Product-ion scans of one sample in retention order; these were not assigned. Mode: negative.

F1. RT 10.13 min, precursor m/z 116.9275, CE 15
mz,intensity
78.937,168
99.924,393
100.926,258
116.928,999

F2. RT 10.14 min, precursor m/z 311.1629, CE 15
mz,intensity
119.052,67
133.063,41
170.005,101
181.227,47
183.009,392
183.014,283
184.013,57
185.011,40
197.026,156
311.164,999

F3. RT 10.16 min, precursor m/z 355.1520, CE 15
mz,intensity
88.044,144
95.077,161
99.926,314
116.928,666
121.052,153
171.973,164
255.833,252
282.176,150
345.829,197
355.154,999

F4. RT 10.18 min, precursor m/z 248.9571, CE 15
mz,intensity
68.896,528
95.023,856
134.058,611
154.990,528
167.031,944
232.989,611
234.109,611
234.119,999

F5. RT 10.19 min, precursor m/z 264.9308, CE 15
mz,intensity
138.015,384
147.975,359
186.038,537
192.843,845
198.782,436
199.850,999
209.825,384
237.053,384
249.096,384

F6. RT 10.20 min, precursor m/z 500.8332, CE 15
mz,intensity
100.933,583
102.946,261
112.983,999
112.987,682
135.914,239
180.974,306
196.945,217
198.044,254
259.960,269
366.099,254

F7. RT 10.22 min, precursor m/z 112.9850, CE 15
mz,intensity
71.935,489
76.058,632
84.908,550
88.084,469
98.104,530
99.927,999

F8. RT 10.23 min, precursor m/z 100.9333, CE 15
mz,intensity
55.430,936
100.932,999

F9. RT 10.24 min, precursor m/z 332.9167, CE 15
mz,intensity
93.034,999
116.928,653
120.998,845
146.031,915
159.893,577
209.956,845
217.087,615
252.081,845
265.144,845
319.058,577

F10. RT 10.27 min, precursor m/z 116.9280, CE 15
mz,intensity
54.423,999
61.410,947
99.927,661

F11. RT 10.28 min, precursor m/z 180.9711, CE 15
mz,intensity
53.136,999

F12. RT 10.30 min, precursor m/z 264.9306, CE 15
mz,intensity
86.034,443
104.953,493
135.959,468
168.955,531
173.915,582
187.834,784
191.950,569
204.837,455
249.750,999
250.721,493

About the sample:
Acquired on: Waters SYNAPT G2-S
